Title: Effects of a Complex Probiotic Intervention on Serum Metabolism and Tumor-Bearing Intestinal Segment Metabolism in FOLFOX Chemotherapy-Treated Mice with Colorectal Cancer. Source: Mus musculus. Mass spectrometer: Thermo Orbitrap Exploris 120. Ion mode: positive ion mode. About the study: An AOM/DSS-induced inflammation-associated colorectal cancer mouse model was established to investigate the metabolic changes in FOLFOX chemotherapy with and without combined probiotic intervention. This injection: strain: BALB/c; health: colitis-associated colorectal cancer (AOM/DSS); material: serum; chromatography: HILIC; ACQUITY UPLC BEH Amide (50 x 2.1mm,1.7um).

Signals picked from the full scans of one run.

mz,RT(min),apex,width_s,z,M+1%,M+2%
724.013,1.34,9.5e4,10,-,-,-
72.044,1.34,9.0e4,18,-,-,-
263.103,1.35,8.9e5,4,-,-,-
143.082,1.35,1.8e5,5,-,-,-
981.410,1.35,1.5e5,27,-,-,-
456.405,1.35,1.4e5,9,-,-,-
1071.747,1.35,1.3e5,12,-,-,-
555.555,1.35,1.1e5,5,-,-,-
818.073,1.35,1.1e5,6,-,-,-
687.201,1.35,1.1e5,5,-,-,-
907.413,1.35,9.6e4,5,-,-,-
622.408,1.36,2.2e5,15,-,-,-
716.557,1.36,1.9e5,13,-,-,-
910.740,1.37,1.0e5,5,-,-,-
1085.418,1.37,8.5e4,6,-,-,-
142.086,1.37,8.3e4,9,-,-,-
454.389,1.39,1.7e5,11,-,-,-
1139.091,1.39,9.2e4,6,-,-,-
173.086,1.40,1.4e5,59,-,-,-
204.086,1.40,1.0e5,19,-,-,-
716.978,1.40,8.5e4,8,-,-,-
731.400,1.41,1.2e5,9,-,-,-
126.022,1.41,8.2e4,6,-,-,-
87.055,1.42,1.0e5,23,-,-,-
623.410,1.42,8.0e4,5,-,-,-
482.324,1.43,1.5e5,16,-,-,-
1086.751,1.43,1.5e5,28,-,-,-
336.225,1.43,1.3e5,12,-,-,-
450.357,1.43,8.5e4,7,-,-,-
448.342,1.44,1.1e6,10,1,35,-
1088.748,1.44,1.5e5,13,-,-,-
170.970,1.44,1.1e5,13,-,-,-
226.082,1.45,1.6e6,6,1,11,-
241.204,1.45,8.3e5,5,2,30,-
481.400,1.45,2.0e5,6,-,-,-
996.415,1.45,1.1e5,13,-,-,-
986.070,1.45,1.0e5,6,-,-,-
195.123,1.45,8.2e4,9,-,-,-
279.232,1.45,6.5e4,4,-,-,-
87.044,1.46,2.4e5,3,-,-,-
778.593,1.46,1.4e5,16,-,-,-
258.160,1.46,1.1e5,3,-,-,-
911.406,1.46,9.6e4,5,-,-,-
160.080,1.46,8.0e4,10,-,-,-
179.064,1.46,7.9e4,15,-,-,-
186.066,1.46,7.8e4,9,-,-,-
428.374,1.48,1.5e6,10,1,31,-
154.168,1.48,2.5e5,3,-,-,-
452.373,1.48,1.5e5,9,-,-,-
821.735,1.48,8.9e4,7,-,-,-
978.747,1.48,7.7e4,3,-,-,-
90.410,1.49,7.8e5,3,-,-,-
364.220,1.50,1.5e5,19,-,-,-
775.574,1.51,8.2e5,12,1,54,-
90.521,1.51,6.0e5,3,-,-,-
998.413,1.51,1.8e5,27,-,-,-
277.216,1.51,1.1e5,15,-,-,-
803.606,1.52,2.7e6,11,1,53,-
831.637,1.52,7.8e5,11,1,53,-
290.129,1.52,3.6e5,4,-,-,-
203.015,1.52,2.9e5,5,-,-,-
273.102,1.52,2.8e5,4,-,-,-
176.078,1.52,2.5e5,6,-,-,-
181.033,1.52,1.3e5,5,-,-,-
89.290,1.52,1.2e5,9,-,-,-
980.585,1.52,7.1e4,4,-,-,-
116.045,1.53,9.5e5,5,-,-,-
90.186,1.53,6.6e5,3,-,-,-
594.376,1.53,2.6e5,13,1,35,-
446.326,1.53,1.4e5,7,-,-,-
1068.417,1.53,9.8e4,4,-,-,-
159.051,1.54,2.7e6,5,1,5,-
90.410,1.54,2.1e6,3,-,-,-
89.514,1.54,3.6e5,13,-,-,-
414.358,1.54,1.7e5,11,-,-,-
88.051,1.54,1.1e5,3,-,-,-
839.700,1.55,2.0e5,15,1,60,-
89.625,1.55,1.9e5,13,-,-,-
819.637,1.55,1.4e5,11,-,-,-
1193.593,1.55,8.8e4,9,-,-,-
337.142,1.55,7.4e4,5,-,-,-
424.342,1.56,2.4e6,8,1,27,-
166.072,1.56,1.4e6,5,-,-,-
89.738,1.56,9.2e5,9,-,-,-
89.849,1.56,4.8e5,9,-,-,-
116.107,1.56,3.9e5,3,-,-,-
829.619,1.56,3.4e5,11,1,71,-
825.685,1.56,2.7e5,9,-,-,-
791.605,1.56,2.5e5,10,1,52,-
801.588,1.56,1.5e5,9,-,-,-
1069.748,1.56,1.5e5,6,-,-,-
283.175,1.56,1.2e5,5,-,-,-
498.058,1.56,9.8e4,5,-,-,-
178.041,1.56,7.9e4,5,-,-,-
833.652,1.57,1.2e6,14,1,57,-
827.602,1.57,1.4e5,11,-,-,-
820.405,1.57,1.3e5,16,-,-,-
608.390,1.57,1.3e5,17,-,-,-
822.653,1.57,1.2e5,9,-,-,-
120.065,1.57,8.6e4,4,-,-,-
835.666,1.59,1.6e6,10,1,52,19
827.701,1.59,6.5e5,9,1,57,-
422.326,1.59,2.2e5,7,-,-,-
759.223,1.59,9.6e4,9,-,-,-
139.123,1.59,7.6e4,6,-,-,-
416.556,1.59,7.4e4,3,-,-,-
793.621,1.60,6.4e5,9,1,55,-
271.092,1.60,3.7e5,6,-,-,-
155.054,1.60,2.8e5,5,-,-,-
90.066,1.60,2.5e5,5,-,-,-
814.607,1.60,2.0e5,7,-,-,-
826.686,1.60,2.0e5,9,-,-,-
841.714,1.60,1.4e5,11,1,65,-
1039.075,1.60,1.2e5,12,-,-,-
1086.087,1.60,1.0e5,11,-,-,-
90.521,1.61,1.8e6,9,-,-,-
133.072,1.61,1.3e6,5,-,-,-
398.326,1.61,1.1e6,7,1,28,-
90.297,1.61,7.6e5,5,-,-,-
821.652,1.61,2.2e5,9,-,-,-
803.689,1.61,1.9e5,8,-,-,-
711.569,1.61,1.3e5,7,-,-,-
926.078,1.61,1.2e5,9,-,-,-
741.098,1.61,1.1e5,4,-,-,-
279.093,1.61,9.5e4,5,-,-,-
97.040,1.61,7.6e4,5,-,-,-
90.186,1.62,1.5e6,8,-,-,-
90.633,1.62,4.2e5,8,-,-,-
88.964,1.62,1.9e5,11,-,-,-
849.626,1.62,1.8e5,5,1,44,-
810.655,1.63,2.1e6,10,-,-,-
88.853,1.63,3.7e5,8,-,-,-
89.962,1.63,1.5e5,7,-,-,-
819.737,1.63,1.2e5,7,-,-,-
1029.089,1.63,8.5e4,5,-,-,-
394.295,1.64,2.7e5,9,-,-,-
366.548,1.64,1.3e5,8,-,-,-
929.074,1.64,1.3e5,15,-,-,-
386.326,1.64,1.2e5,6,-,-,-
730.734,1.64,1.1e5,7,-,-,-
880.065,1.64,7.9e4,5,-,-,-
999.744,1.65,1.4e5,7,-,-,-
130.065,1.66,4.8e5,7,-,-,-
464.386,1.66,1.9e5,7,-,-,-
88.112,1.67,1.3e5,14,-,-,-
78.175,1.69,1.6e6,3,-,-,-
144.065,1.69,1.7e5,17,-,-,-
208.097,1.70,2.4e6,2,-,-,-
78.286,1.70,1.8e6,3,-,-,-
139.050,1.70,1.4e6,3,-,-,-
533.326,1.70,1.0e6,2,-,-,-
121.040,1.70,6.5e5,3,-,-,-
116.071,1.70,4.9e5,9,-,-,-
240.071,1.70,4.5e5,3,-,-,-
128.070,1.70,3.3e5,26,-,-,-
190.050,1.71,2.8e6,3,-,-,-
79.230,1.71,1.8e6,19,-,-,-
81.066,1.71,1.8e6,2,-,-,-
77.951,1.71,1.8e6,3,-,-,-
733.994,1.71,1.6e6,3,-,-,-
79.008,1.71,1.6e6,18,-,-,-
79.452,1.71,1.5e6,15,-,-,-
112.050,1.71,1.4e6,3,-,-,-
731.999,1.71,1.4e6,3,-,-,-
735.994,1.71,1.3e6,3,-,-,-
737.990,1.71,8.5e5,3,-,-,-
214.086,1.71,8.3e5,3,-,-,-
902.573,1.71,7.9e5,3,-,-,-
87.295,1.71,6.2e5,9,-,-,-
220.108,1.71,5.7e5,11,-,-,-
396.311,1.71,5.3e5,9,-,-,-
358.979,1.71,5.1e5,3,-,-,-
264.107,1.71,4.8e5,3,-,-,-
345.002,1.71,4.7e5,3,-,-,-
360.976,1.71,4.6e5,3,-,-,-
130.050,1.71,3.6e5,8,-,-,-
251.048,1.71,3.4e5,5,-,-,-
789.621,1.71,3.4e5,3,-,-,-
84.081,1.71,3.3e5,7,-,-,-
290.002,1.71,3.0e5,2,-,-,-
87.407,1.71,2.8e5,9,-,-,-
341.008,1.71,2.8e5,3,-,-,-
176.037,1.71,2.0e5,5,-,-,-
312.130,1.71,2.0e5,6,-,-,-
801.681,1.72,2.5e6,13,1,43,-
773.652,1.72,2.5e6,3,1,42,-
115.086,1.72,2.0e6,5,-,-,-
782.568,1.72,1.9e6,10,-,-,-
159.076,1.72,1.7e6,4,-,-,-
781.621,1.72,1.7e6,11,1,61,-
797.653,1.72,1.7e6,9,1,60,-
771.638,1.72,1.6e6,4,1,52,-
803.663,1.72,1.0e6,5,-,-,-
171.092,1.72,9.7e5,10,-,-,-
166.072,1.72,9.5e5,4,-,-,-
784.585,1.72,9.0e5,10,-,-,-
806.571,1.72,8.7e5,13,1,50,-
836.673,1.72,7.8e5,3,-,-,-
79.733,1.72,7.7e5,3,-,-,-
779.603,1.72,6.1e5,3,-,-,-
